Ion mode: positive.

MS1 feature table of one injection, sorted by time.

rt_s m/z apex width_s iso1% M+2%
1025 607.586 7.7e1 10 - -
1025 686.640 6.2e1 7 - -
1025 661.637 5.3e1 8 - -
1025 496.473 4.1e1 6 - -
1025 587.509 3.6e1 5 - -
1025 696.630 3.5e1 6 - -
1025 411.342 3.2e1 4 - -
1025 513.515 2.6e1 6 - -
1025 756.702 2.5e1 7 - -
1025 391.282 2.5e1 4 - -
1026 617.560 6.6e1 9 - -
1026 587.521 5.2e1 7 - -
1026 585.512 3.4e1 4 - -
1026 870.775 3.1e1 3 - -
1026 470.459 2.0e1 5 - -
1026 841.794 1.5e1 5 - -
1026 537.514 5.3e1 5 - -
1026 718.705 4.6e1 6 58 -
1026 726.668 3.7e1 7 - -
1026 750.771 2.1e1 5 - -
1026 707.474 2.0e1 4 - -
1027 574.527 7.7e1 2 - -
1027 579.551 7.7e1 7 - -
1027 560.503 6.8e1 20 - -
1027 600.530 6.3e1 12 - -
1027 546.486 6.1e1 6 - -
1027 469.923 4.3e1 5 - -
1027 584.604 4.1e1 5 - -
1027 527.523 3.7e1 14 - -
1027 728.694 3.7e1 10 - -
1027 499.500 1.8e1 7 - -
1027 454.421 1.7e1 6 - -
1027 530.818 1.7e1 5 - -
1027 472.485 1.6e1 6 - -
1027 548.507 8.2e1 8 - -
1027 643.571 5.3e1 9 - -
1027 586.517 5.0e1 5 - -
1027 518.458 3.9e1 7 - -
1027 494.465 3.4e1 7 - -
1027 544.469 3.1e1 7 - -
1027 877.806 1.6e1 6 - -
1028 619.581 8.4e1 4 - -
1028 621.596 8.1e1 8 - -
1028 591.546 7.7e1 7 - -
1028 645.589 6.9e1 12 - -
1028 629.567 6.1e1 9 - -
1028 704.680 5.7e1 7 - -
1028 659.606 5.6e1 8 - -
1028 487.350 5.2e1 7 - -
1028 665.643 5.0e1 5 - -
1028 613.529 5.0e1 3 - -
1028 671.623 4.2e1 6 - -
1028 555.557 4.2e1 6 - -
1028 694.713 3.2e1 4 - -
1028 575.392 3.0e1 4 - -
1028 619.432 3.0e1 5 - -
1028 447.894 2.6e1 6 - -
1028 639.531 2.3e1 5 - -
1028 103.954 2.3e1 16 - -
1028 666.664 7.7e1 5 - -
1028 668.618 5.6e1 6 - -
1028 537.501 5.1e1 3 - -
1028 599.518 4.9e1 8 - -
1028 669.607 4.0e1 5 - -
1028 102.090 2.4e1 5 - -
1029 566.874 7.2e1 25 - -
1029 520.476 6.4e1 6 - -
1029 551.522 6.3e1 15 - -
1029 770.829 4.7e1 10 - -
1029 498.492 4.4e1 7 - -
1029 657.600 4.4e1 7 - -
1029 634.854 4.4e1 7 - -
1029 482.455 3.7e1 7 - -
1029 727.679 2.1e1 8 - -
1029 633.597 8.5e1 9 - -
1029 560.495 7.2e1 9 - -
1029 631.578 7.1e1 14 - -
1029 597.583 6.7e1 5 - -
1029 577.530 6.6e1 11 - -
1029 642.584 6.5e1 9 - -
1029 443.322 4.1e1 7 - -
1029 414.259 2.5e1 4 - -
1030 567.551 7.9e1 8 - -
1030 565.540 7.6e1 10 - -
1030 637.625 7.0e1 18 - -
1030 575.515 5.6e1 3 - -
1030 532.467 5.5e1 6 - -
1030 698.631 4.9e1 7 - -
1030 685.619 3.9e1 3 - -
1030 721.720 2.4e1 4 - -
1030 326.872 2.2e1 6 - -
1030 517.441 1.9e1 4 - -
1030 419.318 1.9e1 7 - -
1030 136.013 1.9e1 4 - -
1030 574.521 7.8e1 10 - -
1030 614.545 7.7e1 18 - -
1030 700.651 5.5e1 17 - -
1030 613.522 4.3e1 5 - -
1030 494.451 4.1e1 3 - -
1030 712.663 3.8e1 5 - -
1030 625.510 2.7e1 6 - -
1030 486.490 2.6e1 9 - -
1031 522.492 7.5e1 14 55 -
1031 572.505 5.6e1 11 - -
1031 677.645 5.5e1 5 - -
1031 671.604 5.2e1 3 - -
1031 506.460 4.7e1 12 - -
1031 682.615 4.2e1 4 - -
1031 443.327 3.9e1 12 - -
1031 533.469 3.5e1 9 - -
1031 530.831 2.9e1 7 - -
1031 605.882 2.9e1 4 - -
1031 635.615 8.1e1 5 - -
1031 553.536 6.2e1 3 - -
1031 691.679 4.8e1 4 - -
1031 157.077 4.6e1 3 - -
1031 708.703 4.3e1 4 - -
1031 699.616 3.3e1 3 - -
1031 719.694 2.8e1 7 - -
1031 780.722 1.9e1 9 - -
1032 591.553 8.4e1 25 - -
1032 661.617 6.1e1 7 - -
1032 627.547 4.6e1 3 - -
1032 535.485 4.5e1 13 - -
1032 742.692 3.0e1 4 - -
1032 521.470 2.8e1 3 - -
1032 537.896 2.7e1 6 - -
1032 429.313 1.6e1 4 - -
1032 512.510 5.8e1 9 - -
1032 546.494 5.7e1 13 - -
1032 547.487 4.2e1 4 - -
1032 705.708 3.8e1 5 - -
1032 484.482 3.0e1 10 - -
1032 327.245 2.0e1 5 - -
1032 427.287 1.9e1 6 - -
1033 567.557 7.1e1 7 - -
1033 492.444 4.1e1 11 - -
1033 669.592 4.1e1 7 - -
1033 543.448 2.0e1 4 - -
1034 672.616 7.9e1 12 - -
1034 603.548 7.3e1 15 - -
1034 617.570 6.1e1 16 - -
1034 539.520 6.1e1 11 - -
1034 625.634 4.0e1 3 - -
1034 541.530 3.9e1 7 - -
1034 518.452 3.9e1 7 - -
1034 129.986 3.6e1 17 - -
1034 766.705 2.8e1 5 - -
1034 450.386 1.8e1 3 - -
1034 692.681 8.1e1 9 - -
1034 589.529 7.2e1 23 - -
1034 469.916 4.6e1 9 - -
1034 587.507 4.5e1 11 - -
1034 549.495 4.5e1 5 - -
1034 494.457 3.9e1 10 - -
1034 545.454 3.2e1 3 - -
1035 508.480 5.3e1 4 - -
1035 480.438 3.1e1 4 - -
1035 509.479 2.9e1 8 - -
1035 186.144 1.9e1 5 - -
1035 609.596 8.5e1 16 - -
1035 526.517 7.9e1 20 - -
1035 613.532 3.8e1 4 - -
1035 542.547 3.4e1 4 - -
1035 719.836 1.7e1 7 - -
1036 595.573 8.3e1 7 - -
1036 619.569 8.2e1 11 - -
1036 678.677 7.7e1 5 - -
1036 701.398 7.4e1 6 - -
1036 753.408 7.2e1 3 47 -
1036 700.654 6.6e1 4 - -
1036 634.863 6.0e1 4 - -
1036 570.474 4.5e1 5 - -
1036 744.705 4.4e1 3 - -
1036 1084.760 3.9e1 6 - -
1036 717.648 3.6e1 5 - -
1036 355.279 2.7e1 9 - -
1036 488.371 1.8e1 5 - -
1036 628.568 7.5e1 23 - -
1036 642.573 6.6e1 10 - -
1036 629.557 5.5e1 9 - -
1036 498.493 4.5e1 17 - -
1036 671.608 4.3e1 3 - -
1036 752.514 4.0e1 3 - -
1036 556.460 3.3e1 7 - -
1036 778.508 3.3e1 6 - -
1037 498.893 6.0e1 2 - -
1037 1347.849 5.2e1 5 109 68
1037 575.523 4.9e1 4 - -
1037 668.594 4.8e1 4 - -
1037 733.730 2.2e1 5 - -
1037 672.624 7.9e1 11 - -
1037 747.514 6.9e1 5 72 -
1037 656.597 6.7e1 7 - -
1037 643.575 5.9e1 7 - -
1037 487.352 5.7e1 7 - -
1037 508.470 4.7e1 3 - -
1037 571.464 3.2e1 4 - -
1037 495.451 2.6e1 5 - -
1037 768.759 2.5e1 3 - -
1037 746.507 1.8e1 4 - -
1038 535.484 5.4e1 5 - -
1038 653.651 4.9e1 6 - -
1038 777.511 4.2e1 5 - -
1038 518.462 4.2e1 14 - -
1038 575.410 4.1e1 4 - -
1038 355.268 2.5e1 5 - -
1038 537.913 2.5e1 6 - -
1038 566.884 7.2e1 7 - -
1038 422.327 7.1e1 10 - -
1038 631.573 6.7e1 8 - -
1038 569.567 5.5e1 15 - -
1038 537.502 5.0e1 5 - -
1038 547.486 3.8e1 4 - -
1038 476.412 1.7e1 6 - -
1039 577.531 6.7e1 11 - -
1039 657.602 5.9e1 3 - -
1039 634.871 5.3e1 5 - -
1039 641.577 5.1e1 2 - -
1039 549.506 4.5e1 3 - -
1039 691.664 4.2e1 4 - -
1039 701.651 4.0e1 6 - -
1039 326.871 2.4e1 4 - -
1039 623.608 8.2e1 6 - -
1039 579.555 7.2e1 6 - -
1039 584.589 5.7e1 6 - -
1039 706.691 5.1e1 8 - -
1039 441.293 3.7e1 5 - -
1039 722.750 3.5e1 4 - -
1039 447.891 3.0e1 11 - -
1040 567.548 6.9e1 4 - -
1040 413.267 5.7e1 3 - -
1040 555.545 4.2e1 6 - -
1040 500.505 3.0e1 6 - -
1040 870.749 2.9e1 5 - -
1040 542.439 2.3e1 5 - -
1040 729.691 2.3e1 4 - -
1040 1042.795 2.3e1 5 - -
1040 635.606 7.5e1 7 - -
1040 561.497 5.2e1 13 - -
1040 728.699 4.9e1 5 - -
1040 587.514 4.3e1 4 - -
1040 556.564 4.1e1 7 - -
1040 573.493 4.1e1 10 - -
1040 454.426 1.7e1 4 - -
1041 581.567 8.4e1 13 - -
1041 647.614 8.3e1 24 - -
1041 524.507 8.0e1 19 - -
1041 609.587 7.8e1 6 - -
1041 659.607 5.9e1 8 - -
1041 716.678 5.0e1 6 - -
1041 443.330 4.9e1 3 - -
1041 697.605 3.1e1 6 - -
1041 504.449 2.8e1 7 - -
1041 583.864 2.4e1 5 - -
1041 598.823 1.7e1 6 - -
1041 617.559 8.0e1 9 - -
1041 563.531 6.5e1 3 - -
1041 575.509 6.3e1 4 - -
1041 406.318 4.1e1 5 - -
1041 470.451 2.6e1 4 - -
1041 243.939 2.6e1 7 - -
1042 651.640 6.6e1 15 - -
1042 586.526 6.4e1 8 - -
1042 676.654 8.1e1 7 - -
1042 670.608 6.2e1 5 - -
1042 600.536 6.1e1 7 - -
1042 702.847 5.9e1 6 - -
1042 569.572 4.2e1 3 - -
1042 146.981 3.8e1 6 - -
1042 541.531 3.6e1 4 - -
1042 585.494 3.0e1 4 - -
1042 505.437 2.5e1 5 - -
1042 513.508 2.3e1 3 - -
1043 688.655 7.5e1 6 - -
1043 704.678 7.0e1 8 - -
1043 531.378 4.5e1 3 - -
1043 613.526 4.4e1 8 - -
1043 482.456 3.8e1 4 - -
1043 694.700 3.5e1 4 - -
1043 747.546 2.1e1 5 - -
1043 526.526 6.9e1 9 - -
1043 659.621 5.7e1 3 - -
1043 401.933 3.5e1 7 - -
1043 750.757 2.8e1 8 - -
1043 107.965 1.6e1 4 - -
1044 635.617 6.8e1 6 - -
1044 510.492 6.3e1 38 - -
1044 520.465 6.2e1 6 - -
1044 551.513 5.7e1 12 - -
1044 586.516 5.5e1 8 - -
1044 599.519 4.6e1 7 - -
1044 243.934 2.4e1 4 - -
1044 470.466 2.1e1 4 - -
1044 617.553 7.2e1 7 - -
1044 661.620 6.8e1 9 - -
1044 549.508 5.1e1 20 - -
1044 698.629 4.8e1 4 - -
1044 1042.773 2.3e1 5 - -
1044 790.770 1.5e1 5 - -
1045 595.578 8.2e1 12 - -
1045 574.513 7.2e1 10 - -
1045 535.494 4.2e1 4 - -
1045 700.655 6.4e1 13 - -
1045 338.332 5.9e1 15 - -
1045 598.600 5.7e1 6 - -
1045 600.530 5.6e1 4 - -
1045 673.625 5.3e1 21 - -
1045 570.585 4.7e1 6 - -
1045 689.669 4.3e1 2 - -
1045 469.911 4.3e1 3 - -
1045 693.687 4.1e1 7 - -
1045 506.462 3.4e1 5 - -
1045 762.754 3.1e1 6 - -
1045 537.902 3.1e1 9 - -
1045 751.516 3.0e1 5 - -
1045 341.268 1.8e1 6 - -
1045 537.369 1.7e1 6 - -
1046 655.587 5.1e1 4 - -
1046 680.703 4.5e1 7 - -
1046 487.358 3.9e1 4 - -
1046 523.494 3.3e1 5 - -
1046 633.591 8.5e1 15 - -
1046 656.598 6.1e1 6 - -
1046 677.651 5.4e1 12 - -
1046 732.695 4.6e1 4 - -
1046 764.494 3.9e1 3 - -
1046 494.460 3.8e1 7 - -
1046 758.751 3.2e1 4 - -
1046 570.472 3.2e1 5 - -
1046 559.470 2.9e1 3 - -
1046 797.729 1.5e1 4 - -
1047 536.509 7.8e1 9 - -
1047 669.587 5.5e1 11 - -
1047 718.700 5.2e1 4 - -
1047 612.512 3.3e1 3 - -
1047 605.892 3.3e1 4 - -
1047 686.183 1.6e1 4 - -
1047 581.566 8.4e1 10 - -
1047 534.490 7.4e1 35 - -
1047 603.553 6.3e1 6 - -
1047 716.696 5.8e1 5 - -
1047 597.601 4.3e1 7 - -
1047 541.540 4.2e1 4 - -
1047 521.470 3.1e1 7 - -
1047 760.752 2.3e1 6 - -
1048 623.602 8.5e1 3 - -
1048 629.559 6.8e1 19 - -
1048 615.539 6.1e1 14 - -
1048 572.504 5.9e1 4 - -
1048 587.518 5.4e1 6 - -
1048 643.573 4.7e1 4 - -
1048 720.707 4.5e1 3 - -
1048 721.558 4.2e1 4 - -
1048 583.583 4.8e1 3 - -
1048 528.525 4.3e1 6 - -
1048 484.483 3.6e1 6 - -
1048 497.476 2.7e1 4 - -
1049 645.592 6.7e1 15 - -
1049 634.857 6.6e1 11 - -
1049 560.495 6.5e1 5 - -
1049 413.263 6.0e1 11 - -
1049 532.469 4.3e1 3 - -
1049 542.559 4.2e1 5 - -
1049 544.484 3.9e1 5 - -
1049 498.500 3.4e1 6 - -
1049 513.493 2.9e1 4 - -
1049 486.481 2.2e1 8 - -
1049 602.556 8.1e1 4 - -
1049 672.627 7.8e1 4 - -
1049 512.500 6.7e1 5 - -
1049 687.635 4.5e1 6 - -
1049 977.743 1.8e1 4 - -
1050 605.564 8.1e1 15 - -
1050 702.672 6.6e1 33 - -
1050 561.499 5.5e1 11 - -
1050 512.510 5.5e1 7 - -
1050 656.586 5.3e1 4 - -
1050 730.701 4.5e1 5 - -
1050 736.727 3.4e1 4 - -
1050 186.149 1.7e1 4 - -
1050 690.671 8.2e1 7 - -
1050 560.507 6.7e1 7 - -
1050 661.630 5.6e1 3 - -
1050 598.612 5.2e1 4 - -
1050 643.585 5.1e1 4 - -
1050 532.480 4.8e1 6 - -
1050 556.548 4.3e1 4 - -
1050 730.682 4.3e1 4 - -
1050 742.471 3.9e1 4 - -
1050 470.461 2.7e1 3 - -
1050 537.890 2.2e1 3 - -
1050 754.709 2.1e1 7 - -
1051 565.532 7.5e1 17 - -
1051 686.639 7.1e1 19 - -
1051 563.519 5.9e1 14 - -
1051 553.534 5.8e1 10 - -
1051 546.488 5.7e1 6 - -
1051 574.515 7.9e1 8 - -
1051 144.977 7.1e1 5 - -
